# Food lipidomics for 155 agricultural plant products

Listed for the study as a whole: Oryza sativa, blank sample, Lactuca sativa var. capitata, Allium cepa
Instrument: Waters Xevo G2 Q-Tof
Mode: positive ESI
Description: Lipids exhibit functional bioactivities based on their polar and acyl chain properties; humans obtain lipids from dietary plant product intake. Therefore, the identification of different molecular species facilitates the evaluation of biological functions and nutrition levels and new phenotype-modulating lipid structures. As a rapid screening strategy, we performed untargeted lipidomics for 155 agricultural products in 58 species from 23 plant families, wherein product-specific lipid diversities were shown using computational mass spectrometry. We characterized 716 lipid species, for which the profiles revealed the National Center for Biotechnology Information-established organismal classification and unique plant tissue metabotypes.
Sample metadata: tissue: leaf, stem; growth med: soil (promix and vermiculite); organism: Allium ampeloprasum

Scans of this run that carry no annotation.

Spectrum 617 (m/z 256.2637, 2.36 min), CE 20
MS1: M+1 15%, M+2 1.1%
[
102.0910; 400
116.1075; 533
117.0260; 999
130.0736; 466
130.9790; 444
143.9765; 533
153.0947; 466
171.8166; 400
201.1678; 821
]

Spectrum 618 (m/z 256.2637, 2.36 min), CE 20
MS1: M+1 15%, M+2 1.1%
[
100.0788; 175
102.0872; 216
116.1059; 134
121.9582; 123
123.1119; 193
127.0508; 123
144.1352; 146
256.2671; 999
]

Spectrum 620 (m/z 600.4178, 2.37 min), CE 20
[
119.0865; 543
121.0205; 999
121.0886; 387
121.0988; 398
143.0821; 295
171.1159; 351
191.1508; 267
283.1892; 282
439.2892; 282
497.3728; 284
]

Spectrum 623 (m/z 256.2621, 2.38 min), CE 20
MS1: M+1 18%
[
102.0853; 731
102.0937; 999
114.9513; 487
132.1064; 439
144.1363; 609
]

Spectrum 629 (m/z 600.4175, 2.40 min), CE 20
[
107.0836; 894
119.0872; 804
133.1027; 655
157.1026; 999
167.1073; 682
173.1335; 621
195.1127; 752
203.1284; 719
209.1275; 761
238.1253; 775
]

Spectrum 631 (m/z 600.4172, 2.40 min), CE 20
[
107.0886; 613
109.0985; 827
119.0872; 821
121.0996; 856
145.1006; 899
171.1163; 999
189.1221; 881
195.1199; 730
209.1323; 686
211.1504; 779
]

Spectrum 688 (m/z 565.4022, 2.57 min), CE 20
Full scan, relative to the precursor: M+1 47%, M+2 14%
[
119.0875; 327
145.0939; 457
167.1069; 556
173.1302; 559
184.0705; 755
184.0818; 263
187.1573; 252
211.1498; 274
247.1474; 999
565.4102; 576
]

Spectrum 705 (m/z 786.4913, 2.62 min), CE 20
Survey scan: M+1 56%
[
137.0581; 218
249.1859; 183
277.1794; 999
278.1851; 107
613.4493; 773
614.4503; 242
645.4767; 754
646.4751; 245
754.4676; 106
786.4804; 215
]

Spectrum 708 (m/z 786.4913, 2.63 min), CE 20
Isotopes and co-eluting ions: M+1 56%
[
137.0600; 199
249.1871; 162
277.1804; 999
278.1837; 171
613.4453; 843
614.4474; 410
645.4684; 677
645.4918; 217
646.4799; 506
754.4669; 241
]

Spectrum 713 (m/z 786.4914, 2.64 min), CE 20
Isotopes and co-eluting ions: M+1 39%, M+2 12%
[
137.0539; 107
137.0855; 107
277.1803; 999
278.1851; 136
613.4512; 848
614.4521; 307
645.4631; 530
645.4924; 195
646.4816; 314
754.4724; 138
]

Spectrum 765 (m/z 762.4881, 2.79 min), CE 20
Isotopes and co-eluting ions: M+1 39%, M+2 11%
[
137.0628; 145
231.1801; 107
249.1860; 69
277.1815; 999
278.1855; 174
589.4444; 734
590.4285; 148
590.4566; 167
621.4692; 737
622.4714; 270
]

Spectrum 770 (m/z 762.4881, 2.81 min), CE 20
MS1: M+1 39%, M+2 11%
[
137.0614; 204
231.1756; 125
249.1872; 128
277.1790; 999
278.1876; 144
589.4430; 776
590.4412; 302
621.4714; 989
622.4759; 323
762.4875; 346
]

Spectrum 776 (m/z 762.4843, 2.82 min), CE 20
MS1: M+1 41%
[
137.0601; 108
277.1784; 655
277.1920; 257
278.1871; 153
589.4463; 999
590.4392; 276
621.4674; 471
622.4503; 289
622.4955; 124
730.4698; 138
]

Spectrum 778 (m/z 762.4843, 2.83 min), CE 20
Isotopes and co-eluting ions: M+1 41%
[
137.0589; 184
277.1703; 732
277.1834; 999
589.4088; 142
589.4468; 746
590.4479; 261
621.4588; 365
621.4796; 410
622.4611; 242
762.4813; 245
]

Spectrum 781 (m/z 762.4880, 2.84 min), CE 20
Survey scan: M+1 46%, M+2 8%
[
137.0544; 179
277.1769; 956
278.1873; 176
320.2266; 166
589.4506; 999
590.4442; 462
590.4781; 188
621.4608; 389
621.4943; 306
622.4672; 604
]

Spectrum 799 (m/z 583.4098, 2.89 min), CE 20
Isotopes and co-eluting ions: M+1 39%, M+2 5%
[
119.0927; 367
157.0991; 340
173.1292; 346
182.1015; 999
183.1220; 772
185.1462; 335
237.1259; 335
255.1368; 459
315.2204; 529
491.3515; 860
]

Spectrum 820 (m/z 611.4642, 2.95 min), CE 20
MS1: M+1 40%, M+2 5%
[
134.1066; 310
135.1229; 325
145.1060; 217
147.1156; 196
159.1280; 190
169.1040; 176
187.1500; 447
241.1987; 352
336.2529; 240
611.4730; 999
]

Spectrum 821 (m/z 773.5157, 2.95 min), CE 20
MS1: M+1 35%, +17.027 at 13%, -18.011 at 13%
[
147.1227; 340
254.1877; 342
259.1998; 391
259.2104; 529
277.1812; 375
333.2472; 422
335.2528; 519
611.4642; 999
612.4808; 503
635.4777; 600
]

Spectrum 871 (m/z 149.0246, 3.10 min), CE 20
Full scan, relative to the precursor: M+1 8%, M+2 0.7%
[
108.9940; 868
115.1787; 999
]

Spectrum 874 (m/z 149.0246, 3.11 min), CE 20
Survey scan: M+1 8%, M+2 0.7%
[
149.0240; 999
]

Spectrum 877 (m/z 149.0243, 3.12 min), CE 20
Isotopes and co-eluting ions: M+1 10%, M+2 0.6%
[
121.0322; 999
122.0346; 951
144.5942; 856
]

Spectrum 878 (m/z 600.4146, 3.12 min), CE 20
[
157.1025; 312
159.1218; 325
165.0909; 630
171.1204; 544
221.1401; 322
221.1577; 999
223.1524; 369
225.1330; 348
247.1758; 294
520.3551; 364
]

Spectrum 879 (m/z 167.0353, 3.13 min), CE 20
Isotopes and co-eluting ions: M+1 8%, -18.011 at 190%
[
107.8586; 310
108.9046; 448
121.0296; 827
149.0207; 999
]

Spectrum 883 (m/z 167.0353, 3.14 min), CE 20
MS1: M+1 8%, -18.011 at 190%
[
149.0175; 999
]

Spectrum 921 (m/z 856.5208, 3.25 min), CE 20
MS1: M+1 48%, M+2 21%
[
119.0875; 128
123.1275; 225
261.2209; 211
335.2591; 999
336.2650; 143
337.2710; 177
561.2736; 215
595.4799; 278
613.4003; 227
614.4886; 196
]

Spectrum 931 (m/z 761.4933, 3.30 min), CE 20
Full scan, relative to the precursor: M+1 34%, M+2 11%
[
107.0698; 103
121.0998; 57
329.2635; 76
335.2473; 48
335.2695; 50
377.2652; 999
378.2738; 421
572.4870; 55
589.4857; 168
590.4811; 124
]

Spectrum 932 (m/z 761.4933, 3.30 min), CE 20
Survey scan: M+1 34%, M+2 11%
[
119.0849; 61
121.1043; 105
261.2259; 90
335.2570; 104
377.2675; 999
378.2759; 222
571.4749; 47
589.4753; 378
590.4642; 186
591.4689; 80
]

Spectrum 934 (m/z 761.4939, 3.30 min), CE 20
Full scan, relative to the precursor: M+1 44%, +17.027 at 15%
[
105.0734; 51
177.1262; 48
311.2572; 80
335.2540; 97
335.2729; 44
377.2683; 999
378.2731; 221
413.2920; 43
589.4826; 297
590.4905; 161
]

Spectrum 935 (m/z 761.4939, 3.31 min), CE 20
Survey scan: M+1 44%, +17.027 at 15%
[
145.0866; 92
247.0548; 105
335.2551; 150
377.2525; 249
377.2717; 999
378.2590; 130
378.2764; 143
589.4688; 233
589.4963; 243
590.4881; 159
]

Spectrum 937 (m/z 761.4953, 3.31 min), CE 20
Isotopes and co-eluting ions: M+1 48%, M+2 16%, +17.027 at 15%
[
103.9518; 111
121.1035; 110
135.1175; 68
335.2579; 126
377.2380; 114
377.2706; 999
378.2740; 289
589.4711; 121
589.5046; 88
590.4892; 81
]

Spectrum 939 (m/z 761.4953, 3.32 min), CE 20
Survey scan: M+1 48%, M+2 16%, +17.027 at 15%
[
119.0840; 53
161.1336; 49
311.2614; 108
335.2567; 146
377.2667; 999
378.2556; 64
378.2718; 131
571.4834; 59
589.4795; 171
590.4844; 114
]

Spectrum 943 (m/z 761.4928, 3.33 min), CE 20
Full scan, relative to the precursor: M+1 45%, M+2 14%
[
107.0854; 70
147.0887; 56
262.2200; 49
377.2689; 999
378.2735; 251
382.0291; 90
429.1954; 57
589.4568; 112
589.4778; 297
590.4881; 136
]

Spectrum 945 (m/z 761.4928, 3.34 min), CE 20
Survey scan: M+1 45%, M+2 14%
[
109.0989; 74
261.2173; 128
335.2551; 93
355.2915; 86
377.2672; 999
378.2776; 435
560.6130; 74
589.4540; 92
589.4910; 428
590.4720; 114
]

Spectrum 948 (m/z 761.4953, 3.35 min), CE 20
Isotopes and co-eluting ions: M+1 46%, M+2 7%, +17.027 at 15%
[
133.1057; 68
140.1269; 62
155.0091; 115
355.2849; 342
356.2802; 89
377.2655; 999
378.2710; 260
379.2843; 72
589.4751; 491
590.4761; 96
]

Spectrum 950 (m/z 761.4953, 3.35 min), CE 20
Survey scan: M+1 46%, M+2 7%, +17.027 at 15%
[
107.0861; 184
121.1031; 211
355.2709; 240
355.2874; 396
356.2823; 119
377.2682; 999
377.2868; 275
378.2819; 258
589.4800; 352
590.5005; 166
]

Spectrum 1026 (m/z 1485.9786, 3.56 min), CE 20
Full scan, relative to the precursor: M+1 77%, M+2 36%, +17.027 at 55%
[
571.4726; 999
572.4775; 305
743.4686; 22
1485.9701; 36
]

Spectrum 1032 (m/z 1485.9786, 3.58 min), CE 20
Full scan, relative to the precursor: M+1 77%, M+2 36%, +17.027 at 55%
[
571.4698; 999
572.4747; 241
573.4525; 82
573.4895; 144
740.5383; 21
743.4896; 40
1485.9623; 51
]

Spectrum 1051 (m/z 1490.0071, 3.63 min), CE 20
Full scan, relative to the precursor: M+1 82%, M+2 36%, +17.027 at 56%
[
573.4876; 999
574.4940; 300
575.4949; 33
1490.0071; 60
]

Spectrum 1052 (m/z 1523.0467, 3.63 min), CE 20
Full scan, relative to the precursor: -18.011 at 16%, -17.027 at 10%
[
184.0697; 98
184.0782; 61
573.4975; 33
574.4954; 29
575.4886; 21
778.5378; 999
779.5446; 272
]

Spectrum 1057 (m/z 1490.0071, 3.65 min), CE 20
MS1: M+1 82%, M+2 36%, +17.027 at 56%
[
573.4900; 999
574.4922; 271
575.4892; 50
725.5247; 21
779.5437; 22
1490.0225; 31
]

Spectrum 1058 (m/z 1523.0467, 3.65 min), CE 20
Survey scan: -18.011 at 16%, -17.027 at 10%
[
184.0684; 46
184.0774; 79
256.8882; 22
573.4812; 41
778.5425; 999
779.5071; 63
779.5409; 339
797.3368; 21
]

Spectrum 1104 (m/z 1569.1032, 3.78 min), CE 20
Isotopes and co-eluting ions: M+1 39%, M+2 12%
[
335.2578; 375
336.2590; 112
337.2717; 105
595.4705; 159
613.4797; 999
614.4853; 562
615.4893; 140
792.5605; 678
793.5645; 448
794.5674; 136
]

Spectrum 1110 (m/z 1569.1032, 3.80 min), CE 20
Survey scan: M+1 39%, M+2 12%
[
335.2575; 423
336.2619; 100
337.2737; 98
595.4712; 170
613.4836; 999
614.4872; 558
615.4899; 132
792.5621; 684
793.5665; 472
794.5700; 142
]

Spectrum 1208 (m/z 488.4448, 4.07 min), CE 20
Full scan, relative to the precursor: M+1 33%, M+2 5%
[
121.0657; 999
122.0705; 69
138.0930; 337
139.0963; 39
488.4407; 192
]

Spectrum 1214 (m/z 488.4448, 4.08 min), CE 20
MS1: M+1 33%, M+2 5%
[
121.0659; 999
122.0690; 105
138.0921; 327
488.4472; 231
]

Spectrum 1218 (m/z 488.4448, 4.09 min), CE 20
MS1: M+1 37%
[
121.0657; 999
122.0681; 86
138.0924; 387
]

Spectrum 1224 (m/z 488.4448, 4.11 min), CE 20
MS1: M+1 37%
[
121.0662; 999
122.0691; 104
138.0923; 426
139.0946; 38
488.4410; 297
]

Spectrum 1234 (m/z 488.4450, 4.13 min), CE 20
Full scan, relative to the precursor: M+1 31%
[
121.0669; 999
122.0673; 36
135.1123; 30
138.0906; 346
138.1007; 111
141.1640; 30
167.0211; 26
368.3990; 111
377.0421; 26
488.4424; 69
]

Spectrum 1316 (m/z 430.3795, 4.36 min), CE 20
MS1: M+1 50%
[
121.0671; 32
136.0858; 72
137.0915; 64
137.0983; 96
164.0801; 310
165.0905; 999
166.0962; 160
177.0933; 45
205.1197; 80
430.3775; 396
]

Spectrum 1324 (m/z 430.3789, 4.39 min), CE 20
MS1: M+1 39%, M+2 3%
[
121.0599; 86
121.0687; 97
136.0880; 133
149.0950; 106
163.1149; 77
164.0873; 308
165.0927; 999
166.0957; 162
177.1347; 49
179.1045; 43
]

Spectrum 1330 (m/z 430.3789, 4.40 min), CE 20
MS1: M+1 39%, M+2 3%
[
136.0899; 85
137.1031; 148
164.0916; 120
164.1783; 88
165.0903; 999
165.1007; 286
166.0957; 73
177.0913; 97
178.0896; 101
430.3725; 324
]

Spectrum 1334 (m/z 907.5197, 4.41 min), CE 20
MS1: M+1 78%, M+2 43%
[
569.2018; 999
570.2043; 476
571.2032; 206
597.1957; 328
598.1989; 137
628.2131; 163
629.2225; 752
630.2267; 368
631.2265; 154
907.5189; 264
]

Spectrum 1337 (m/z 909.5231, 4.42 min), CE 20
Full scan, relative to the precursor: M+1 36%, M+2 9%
[
569.2021; 879
570.2034; 999
571.2042; 506
572.2039; 158
597.1974; 239
598.2026; 320
629.2218; 645
630.2241; 821
631.2244; 437
909.5240; 217
]

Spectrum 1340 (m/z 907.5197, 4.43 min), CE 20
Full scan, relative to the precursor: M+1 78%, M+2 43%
[
569.2028; 999
570.2063; 507
571.2034; 234
597.1980; 317
598.1994; 180
628.2172; 170
629.2226; 772
630.2252; 429
631.2269; 184
907.5215; 291
]

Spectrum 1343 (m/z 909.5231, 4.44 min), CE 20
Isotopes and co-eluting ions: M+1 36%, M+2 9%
[
569.2029; 943
570.2045; 999
571.2051; 577
597.1968; 302
598.2004; 358
599.2000; 196
629.2217; 821
630.2246; 804
631.2233; 440
909.5237; 286
]

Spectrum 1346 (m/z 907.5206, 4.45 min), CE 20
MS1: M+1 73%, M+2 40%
[
569.2027; 999
570.2064; 521
571.2040; 232
597.1985; 325
598.2009; 163
628.2179; 187
629.2236; 806
630.2258; 439
631.2253; 187
907.5218; 294
]

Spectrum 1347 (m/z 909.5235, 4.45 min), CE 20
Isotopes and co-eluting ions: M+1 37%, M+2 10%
[
569.2018; 879
570.2059; 999
571.2040; 552
597.1957; 240
598.1979; 337
599.2007; 169
629.2228; 670
630.2249; 767
631.2241; 441
909.5201; 244
]

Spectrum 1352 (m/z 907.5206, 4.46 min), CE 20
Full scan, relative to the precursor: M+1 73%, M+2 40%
[
569.2027; 999
570.2059; 522
571.2043; 242
597.1974; 337
598.2008; 168
628.2184; 184
629.2231; 826
630.2271; 456
631.2265; 205
907.5203; 308
]

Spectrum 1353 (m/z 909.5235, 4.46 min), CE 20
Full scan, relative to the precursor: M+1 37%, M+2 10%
[
569.2014; 836
570.2046; 999
571.2041; 524
597.1979; 244
598.1996; 313
599.1995; 165
629.2205; 688
630.2252; 786
631.2231; 420
909.5222; 251
]

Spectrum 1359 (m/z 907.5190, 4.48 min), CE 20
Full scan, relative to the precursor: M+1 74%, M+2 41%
[
569.2015; 999
570.2049; 455
571.2036; 236
597.1965; 313
598.1999; 172
628.2150; 207
629.2221; 824
630.2242; 438
631.2219; 185
907.5221; 269
]

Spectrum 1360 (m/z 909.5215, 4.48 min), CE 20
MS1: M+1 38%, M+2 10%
[
569.2010; 999
570.2043; 999
571.2023; 568
572.2009; 182
597.1959; 313
598.1986; 352
629.2227; 708
630.2239; 822
631.2237; 495
909.5186; 282
]

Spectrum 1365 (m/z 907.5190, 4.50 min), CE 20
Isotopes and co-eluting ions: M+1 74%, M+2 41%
[
569.2027; 999
570.2063; 497
571.2041; 242
597.1954; 316
598.1994; 168
628.2156; 200
629.2236; 760
630.2241; 421
631.2247; 195
907.5217; 300
]

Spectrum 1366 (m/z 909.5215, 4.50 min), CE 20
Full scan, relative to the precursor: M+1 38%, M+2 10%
[
569.2023; 870
570.2039; 999
571.2026; 537
572.2028; 154
597.1972; 258
598.2037; 238
629.2216; 684
630.2247; 763
631.2217; 468
909.5251; 243
]

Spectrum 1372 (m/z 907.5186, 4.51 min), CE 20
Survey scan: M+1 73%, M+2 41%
[
569.2016; 999
570.2049; 508
571.2045; 226
597.1989; 335
598.2038; 159
628.2134; 172
629.2239; 921
630.2259; 448
631.2253; 215
907.5229; 352
]

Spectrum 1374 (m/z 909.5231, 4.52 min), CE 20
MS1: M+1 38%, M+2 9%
[
569.1998; 900
570.2042; 999
571.2031; 655
597.1996; 147
598.2000; 287
629.2231; 785
630.2267; 799
631.2271; 465
632.2318; 135
909.5184; 336
]

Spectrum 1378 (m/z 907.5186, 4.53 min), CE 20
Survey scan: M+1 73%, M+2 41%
[
569.2017; 999
570.2030; 444
571.2031; 180
597.1989; 312
598.2036; 151
628.2158; 217
629.2198; 717
630.2208; 394
631.2294; 174
907.5189; 255
]

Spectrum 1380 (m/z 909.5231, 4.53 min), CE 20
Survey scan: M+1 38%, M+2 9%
[
542.2141; 140
569.2003; 985
570.2032; 999
571.2065; 387
597.2037; 165
598.2029; 179
629.2237; 836
630.2271; 966
631.2254; 466
909.5198; 284
]

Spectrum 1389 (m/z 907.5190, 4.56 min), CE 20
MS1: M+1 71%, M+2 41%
[
569.2015; 999
570.2039; 583
571.2028; 188
597.1968; 345
599.2089; 125
628.1960; 220
629.2220; 727
630.2171; 366
631.2295; 143
907.5170; 337
]

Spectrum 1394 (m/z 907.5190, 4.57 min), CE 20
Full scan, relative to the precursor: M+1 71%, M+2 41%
[
541.2089; 145
569.2045; 999
570.2087; 599
571.2152; 394
597.1923; 370
629.2092; 679
629.2391; 440
630.2149; 247
630.2432; 504
907.5175; 244
]

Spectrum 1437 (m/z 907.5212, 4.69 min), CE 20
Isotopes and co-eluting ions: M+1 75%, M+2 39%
[
541.2043; 120
542.2075; 152
569.2030; 745
570.2082; 397
571.2055; 196
628.2178; 468
629.2213; 999
630.2250; 546
631.2278; 276
907.5229; 126
]

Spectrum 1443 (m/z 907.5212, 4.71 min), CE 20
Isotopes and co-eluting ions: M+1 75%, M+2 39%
[
541.2046; 156
569.2028; 685
570.2034; 356
571.1984; 133
601.2201; 79
628.2197; 373
629.2192; 999
630.2243; 408
631.2225; 169
880.5292; 61
]

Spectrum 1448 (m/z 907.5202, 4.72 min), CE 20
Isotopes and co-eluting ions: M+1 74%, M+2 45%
[
541.2062; 122
569.2020; 760
570.2057; 432
571.2048; 169
600.2222; 152
601.2237; 125
628.2141; 472
629.2232; 999
630.2253; 500
907.5281; 215
]

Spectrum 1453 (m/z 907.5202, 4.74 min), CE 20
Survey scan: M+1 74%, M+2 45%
[
541.2086; 146
569.2009; 642
570.2083; 284
571.2053; 178
601.2313; 77
628.2156; 371
629.2198; 999
630.2285; 545
631.2293; 213
907.5309; 143
]

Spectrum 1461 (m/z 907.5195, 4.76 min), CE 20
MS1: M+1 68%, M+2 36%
[
569.1642; 132
569.2075; 658
570.2026; 250
571.2015; 95
628.2203; 335
629.2225; 999
630.2185; 470
630.2480; 118
631.2228; 153
907.5067; 152
]

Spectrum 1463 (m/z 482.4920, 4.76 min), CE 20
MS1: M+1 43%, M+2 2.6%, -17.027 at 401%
[
109.1033; 55
111.1231; 29
121.1002; 30
123.1147; 26
135.1170; 27
446.2894; 44
465.4647; 999
466.4709; 413
467.4474; 21
467.4745; 69
]

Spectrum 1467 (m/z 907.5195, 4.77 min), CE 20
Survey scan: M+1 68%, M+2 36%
[
541.2274; 156
569.2018; 999
570.1908; 215
570.2144; 286
628.1951; 193
628.2194; 518
629.2066; 784
629.2471; 236
630.2212; 567
907.5164; 211
]

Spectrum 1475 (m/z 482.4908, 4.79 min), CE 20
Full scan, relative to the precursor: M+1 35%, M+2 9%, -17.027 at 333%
[
107.0902; 32
109.1022; 66
111.1201; 49
121.1032; 26
127.1093; 34
208.2087; 28
465.4247; 28
465.4648; 999
466.4654; 340
467.4635; 116
]

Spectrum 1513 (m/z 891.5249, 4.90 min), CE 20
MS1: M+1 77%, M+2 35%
[
555.2244; 851
556.2258; 344
557.2275; 221
583.2219; 171
614.2316; 820
615.2410; 999
616.2465; 434
616.2689; 115
617.2520; 150
891.5289; 354
]

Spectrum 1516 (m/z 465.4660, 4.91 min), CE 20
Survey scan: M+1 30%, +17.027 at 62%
[
107.0824; 670
109.1017; 519
123.1239; 236
137.1284; 335
137.1428; 325
155.1341; 449
155.1412; 999
169.1526; 864
239.2301; 189
429.4514; 168
]

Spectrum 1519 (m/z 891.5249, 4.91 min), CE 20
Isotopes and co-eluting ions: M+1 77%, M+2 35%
[
555.2261; 851
556.2261; 456
557.2222; 165
583.2090; 147
583.2346; 88
614.2373; 613
615.2443; 999
616.2437; 475
617.2404; 180
891.5186; 538
]

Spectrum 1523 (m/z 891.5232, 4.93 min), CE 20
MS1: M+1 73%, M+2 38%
[
555.2254; 840
556.2297; 454
557.2114; 205
583.2169; 224
584.2132; 80
614.2405; 606
615.2451; 999
616.2444; 525
617.2570; 82
891.5226; 370
]

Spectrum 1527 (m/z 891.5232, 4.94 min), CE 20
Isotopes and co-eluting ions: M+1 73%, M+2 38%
[
555.2257; 959
556.2233; 452
583.2210; 223
584.2105; 69
584.2350; 104
614.2346; 557
614.2604; 174
615.2431; 999
616.2413; 513
891.5305; 402
]

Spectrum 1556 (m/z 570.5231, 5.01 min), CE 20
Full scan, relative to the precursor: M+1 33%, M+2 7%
[
109.1051; 29
121.0655; 999
122.0702; 81
138.0907; 185
138.0964; 321
139.0990; 35
433.4558; 36
570.5215; 461
]

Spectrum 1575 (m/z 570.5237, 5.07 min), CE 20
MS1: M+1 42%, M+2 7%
[
112.1194; 140
121.0637; 999
130.0773; 110
138.0970; 750
187.1438; 96
243.1897; 154
339.2608; 123
516.4509; 89
536.4291; 99
570.5166; 679
]

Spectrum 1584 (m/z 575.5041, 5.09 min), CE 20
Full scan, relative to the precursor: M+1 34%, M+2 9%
[
109.1009; 208
119.0792; 76
122.1043; 108
123.1206; 292
161.1283; 88
239.2343; 206
245.2261; 77
263.2403; 165
313.2751; 155
575.5103; 999
]

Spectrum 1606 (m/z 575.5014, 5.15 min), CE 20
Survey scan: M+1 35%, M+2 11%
[
105.0801; 120
107.0862; 50
108.0886; 48
110.1090; 78
120.0817; 63
137.0928; 73
175.1524; 75
263.2333; 128
314.2943; 63
575.5084; 999
]

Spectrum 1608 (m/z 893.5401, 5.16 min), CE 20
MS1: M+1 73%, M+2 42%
[
555.2235; 999
556.2267; 474
557.2258; 231
583.2182; 240
584.2230; 117
614.2366; 343
615.2433; 798
616.2458; 445
617.2449; 174
893.5422; 337
]

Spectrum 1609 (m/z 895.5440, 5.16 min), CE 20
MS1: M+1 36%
[
555.2236; 766
556.2264; 999
557.2253; 579
583.2158; 191
584.2209; 241
614.2399; 223
615.2423; 775
616.2455; 934
617.2462; 487
895.5451; 385
]

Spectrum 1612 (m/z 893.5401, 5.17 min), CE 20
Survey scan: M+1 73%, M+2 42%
[
555.2236; 999
556.2260; 525
557.2253; 255
583.2181; 255
584.2216; 141
614.2374; 367
615.2434; 875
616.2462; 496
617.2452; 183
893.5409; 379
]

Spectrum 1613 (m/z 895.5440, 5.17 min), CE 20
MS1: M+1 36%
[
555.2235; 734
556.2258; 999
557.2260; 572
558.2272; 187
584.2208; 268
614.2350; 223
615.2427; 774
616.2451; 923
617.2465; 473
895.5456; 338
]

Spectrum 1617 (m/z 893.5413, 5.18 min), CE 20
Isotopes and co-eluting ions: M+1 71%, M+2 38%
[
555.2234; 999
556.2265; 496
557.2252; 235
583.2189; 247
584.2205; 138
614.2360; 416
615.2428; 957
616.2457; 478
617.2444; 204
893.5416; 367
]

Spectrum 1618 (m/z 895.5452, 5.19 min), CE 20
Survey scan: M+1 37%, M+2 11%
[
555.2232; 739
556.2274; 999
557.2234; 577
583.2180; 191
584.2189; 261
614.2377; 216
615.2425; 837
616.2440; 970
617.2433; 503
895.5439; 338
]

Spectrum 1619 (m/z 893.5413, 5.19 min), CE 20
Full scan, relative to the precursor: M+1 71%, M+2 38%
[
555.2232; 999
556.2260; 496
557.2247; 232
583.2178; 253
584.2201; 123
614.2357; 410
615.2430; 908
616.2455; 490
617.2435; 203
893.5392; 407
]

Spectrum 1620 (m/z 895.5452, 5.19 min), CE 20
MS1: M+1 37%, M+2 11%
[
555.2227; 773
556.2267; 999
557.2249; 552
583.2178; 187
584.2208; 275
614.2371; 229
615.2422; 765
616.2445; 988
617.2451; 521
895.5426; 371
]

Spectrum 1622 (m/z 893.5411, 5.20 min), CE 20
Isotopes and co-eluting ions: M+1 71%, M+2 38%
[
555.2231; 999
556.2267; 527
557.2253; 249
583.2178; 255
584.2210; 144
614.2363; 468
615.2431; 982
616.2443; 502
617.2438; 203
893.5407; 438
]

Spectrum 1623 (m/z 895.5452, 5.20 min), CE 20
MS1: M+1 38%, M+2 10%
[
555.2221; 751
556.2272; 999
557.2247; 539
583.2195; 200
584.2211; 255
614.2358; 234
615.2419; 790
616.2436; 929
617.2446; 495
895.5445; 346
]

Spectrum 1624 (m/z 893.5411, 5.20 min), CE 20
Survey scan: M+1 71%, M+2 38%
[
555.2234; 999
556.2274; 486
557.2273; 247
583.2186; 265
584.2217; 151
614.2380; 474
615.2435; 941
616.2458; 504
617.2449; 209
893.5426; 420
]

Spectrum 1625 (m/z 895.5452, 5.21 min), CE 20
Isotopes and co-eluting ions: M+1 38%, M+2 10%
[
555.2236; 749
556.2261; 999
557.2250; 568
583.2178; 188
584.2203; 230
614.2385; 253
615.2427; 827
616.2453; 964
617.2455; 507
895.5450; 342
]

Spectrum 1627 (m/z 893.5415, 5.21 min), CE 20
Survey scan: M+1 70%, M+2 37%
[
555.2252; 999
556.2278; 514
557.2275; 224
583.2200; 240
584.2219; 126
614.2389; 504
615.2448; 961
616.2454; 516
617.2453; 203
893.5435; 407
]

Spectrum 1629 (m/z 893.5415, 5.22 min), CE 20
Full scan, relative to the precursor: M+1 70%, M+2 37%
[
555.2231; 999
556.2268; 512
557.2265; 219
583.2178; 264
584.2202; 149
614.2371; 524
615.2437; 984
616.2460; 521
617.2463; 222
893.5415; 418
]

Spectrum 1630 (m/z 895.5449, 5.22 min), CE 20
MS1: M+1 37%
[
555.2250; 732
556.2281; 999
557.2263; 551
583.2201; 189
584.2217; 292
614.2398; 248
615.2428; 834
616.2460; 984
617.2448; 512
895.5463; 369
]

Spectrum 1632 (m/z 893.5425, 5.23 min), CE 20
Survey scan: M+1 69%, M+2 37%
[
555.2237; 996
556.2274; 498
557.2264; 216
583.2192; 246
584.2211; 135
614.2368; 509
615.2429; 999
616.2441; 512
617.2446; 199
893.5410; 427
]

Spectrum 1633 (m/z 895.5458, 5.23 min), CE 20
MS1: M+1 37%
[
555.2239; 730
556.2264; 999
557.2255; 504
583.2183; 185
584.2224; 251
614.2367; 241
615.2430; 822
616.2452; 984
617.2435; 465
895.5438; 388
]

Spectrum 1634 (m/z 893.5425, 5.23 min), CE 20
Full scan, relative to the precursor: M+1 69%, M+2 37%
[
555.2230; 982
556.2260; 484
557.2264; 233
583.2172; 257
584.2219; 136
614.2369; 529
615.2423; 999
616.2440; 536
617.2446; 228
893.5398; 454
]

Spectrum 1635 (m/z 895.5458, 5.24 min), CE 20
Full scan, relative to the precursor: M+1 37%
[
555.2230; 731
556.2260; 958
557.2253; 522
583.2166; 198
584.2196; 227
614.2365; 234
615.2427; 815
616.2441; 999
617.2437; 487
895.5445; 342
]

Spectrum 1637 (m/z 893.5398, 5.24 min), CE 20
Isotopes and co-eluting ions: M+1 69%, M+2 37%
[
555.2238; 999
556.2263; 516
557.2252; 229
583.2195; 238
584.2219; 118
614.2365; 545
615.2429; 990
616.2455; 520
617.2439; 219
893.5406; 420
]

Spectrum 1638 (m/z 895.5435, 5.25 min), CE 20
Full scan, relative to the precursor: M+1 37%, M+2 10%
[
555.2231; 745
556.2258; 940
557.2258; 534
583.2191; 193
584.2212; 245
614.2382; 226
615.2430; 834
616.2443; 999
617.2454; 531
895.5438; 373
]

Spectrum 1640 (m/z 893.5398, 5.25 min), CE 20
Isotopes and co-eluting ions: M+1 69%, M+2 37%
[
555.2227; 978
556.2266; 460
557.2251; 222
583.2173; 256
584.2206; 133
614.2368; 547
615.2429; 999
616.2440; 525
617.2430; 203
893.5409; 460
]

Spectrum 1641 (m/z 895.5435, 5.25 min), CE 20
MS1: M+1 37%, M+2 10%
[
555.2236; 739
556.2264; 965
557.2254; 538
583.2203; 194
584.2202; 259
614.2369; 235
615.2425; 850
616.2444; 999
617.2451; 508
895.5445; 354
]

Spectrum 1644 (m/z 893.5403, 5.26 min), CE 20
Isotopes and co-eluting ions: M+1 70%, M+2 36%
[
555.2234; 994
556.2270; 483
557.2260; 233
583.2189; 257
584.2214; 142
614.2374; 563
615.2433; 999
616.2454; 518
617.2450; 220
893.5422; 421
]

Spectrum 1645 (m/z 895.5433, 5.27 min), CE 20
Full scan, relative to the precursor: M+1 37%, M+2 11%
[
555.2241; 738
556.2266; 901
557.2262; 563
583.2194; 177
584.2242; 253
614.2357; 235
615.2418; 812
616.2440; 999
617.2450; 497
895.5440; 318
]

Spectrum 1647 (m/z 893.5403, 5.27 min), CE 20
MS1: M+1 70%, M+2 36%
[
555.2238; 999
556.2256; 484
557.2267; 245
583.2181; 237
584.2232; 127
614.2374; 582
615.2427; 989
616.2442; 560
617.2445; 212
893.5412; 436
]

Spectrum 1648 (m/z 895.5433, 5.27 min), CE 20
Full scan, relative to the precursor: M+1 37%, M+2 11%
[
555.2237; 751
556.2264; 996
557.2244; 550
583.2184; 181
584.2236; 236
614.2350; 265
615.2416; 824
616.2450; 999
617.2435; 550
895.5464; 341
]

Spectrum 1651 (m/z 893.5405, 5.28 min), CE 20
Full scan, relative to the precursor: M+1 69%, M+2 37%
[
555.2238; 881
556.2277; 466
557.2251; 206
583.2181; 244
584.2218; 134
614.2365; 589
615.2437; 999
616.2451; 522
617.2464; 221
893.5441; 428
]

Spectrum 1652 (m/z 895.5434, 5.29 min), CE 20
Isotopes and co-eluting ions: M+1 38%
[
555.2234; 749
556.2264; 976
557.2261; 524
583.2170; 192
584.2183; 258
614.2369; 235
615.2424; 857
616.2443; 999
617.2447; 511
895.5473; 377
]

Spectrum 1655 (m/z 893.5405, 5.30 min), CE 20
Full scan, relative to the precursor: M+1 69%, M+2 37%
[
555.2238; 962
556.2249; 539
557.2261; 222
583.2186; 278
584.2214; 108
614.2372; 614
615.2424; 999
616.2442; 525
617.2438; 212
893.5421; 488
]

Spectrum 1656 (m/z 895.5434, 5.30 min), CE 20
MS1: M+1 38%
[
555.2239; 716
556.2263; 955
557.2236; 538
583.2149; 183
584.2211; 242
614.2336; 309
615.2411; 919
616.2423; 999
617.2464; 484
895.5468; 323
]

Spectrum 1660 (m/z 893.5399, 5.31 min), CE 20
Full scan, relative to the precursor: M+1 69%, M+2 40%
[
555.2234; 964
556.2253; 519
557.2256; 236
583.2193; 205
584.2231; 132
614.2364; 584
615.2415; 999
616.2451; 610
617.2451; 224
893.5422; 412
]
